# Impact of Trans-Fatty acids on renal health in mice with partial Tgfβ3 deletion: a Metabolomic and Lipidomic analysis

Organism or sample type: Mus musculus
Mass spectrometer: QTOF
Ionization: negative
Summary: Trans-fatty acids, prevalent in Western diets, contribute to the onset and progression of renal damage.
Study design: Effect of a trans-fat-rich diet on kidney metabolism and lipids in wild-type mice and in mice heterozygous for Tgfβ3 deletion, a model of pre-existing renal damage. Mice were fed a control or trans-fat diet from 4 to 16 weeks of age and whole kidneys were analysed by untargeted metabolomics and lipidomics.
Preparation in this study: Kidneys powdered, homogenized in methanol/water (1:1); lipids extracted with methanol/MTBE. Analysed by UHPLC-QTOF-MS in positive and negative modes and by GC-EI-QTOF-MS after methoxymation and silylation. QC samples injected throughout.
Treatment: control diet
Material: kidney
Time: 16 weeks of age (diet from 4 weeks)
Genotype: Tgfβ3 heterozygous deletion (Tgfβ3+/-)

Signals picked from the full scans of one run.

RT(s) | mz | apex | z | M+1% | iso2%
2036 | 126.980 | 1.7e3 | - | - | -
2036 | 426.891 | 1.2e3 | - | - | -
2036 | 336.872 | 9.9e2 | - | - | -
2038 | 366.906 | 1.2e3 | - | - | -
2038 | 131.951 | 9.4e2 | - | - | -
2040 | 239.017 | 9.5e2 | - | - | -
2041 | 176.979 | 1.1e3 | - | - | -
2042 | 262.859 | 2.3e3 | - | - | -
2042 | 311.963 | 1.4e3 | - | - | -
2042 | 420.846 | 1.1e3 | - | - | -
2043 | 66.995 | 1.3e3 | - | - | -
2043 | 332.175 | 1.2e3 | - | - | -
2043 | 100.953 | 1.2e3 | - | - | -
2043 | 264.904 | 9.6e2 | - | - | -
2043 | 74.954 | 8.9e2 | - | - | -
2044 | 151.890 | 1.5e3 | - | - | -
2044 | 162.951 | 9.9e2 | - | - | -
2045 | 57.951 | 1.3e3 | - | - | -
2046 | 295.990 | 1.9e3 | - | - | -
2046 | 86.954 | 1.1e3 | - | - | -
2046 | 213.018 | 9.6e2 | - | - | -
2047 | 181.977 | 1.4e3 | - | - | -
2047 | 356.988 | 9.4e2 | - | - | -
2049 | 262.911 | 1.3e3 | - | - | -
2050 | 221.970 | 1.6e3 | - | - | -
2050 | 310.985 | 1.4e3 | - | - | -
2052 | 230.012 | 9.4e2 | - | - | -
2052 | 267.969 | 8.9e2 | - | - | -
2053 | 327.972 | 1.2e3 | - | - | -
2055 | 296.992 | 1.4e3 | - | - | -
2055 | 460.010 | 1.1e3 | - | - | -
2056 | 256.012 | 2.9e3 | - | - | -
2056 | 140.941 | 1.0e3 | - | - | -
2056 | 132.941 | 1.0e3 | - | - | -
2056 | 176.948 | 9.7e2 | - | - | -
2057 | 177.975 | 9.2e2 | - | - | -
2059 | 152.994 | 1.7e3 | - | - | -
2059 | 340.985 | 1.4e3 | 1 | 37 | -
2059 | 233.949 | 1.0e3 | - | - | -
2059 | 311.039 | 9.3e2 | - | - | -
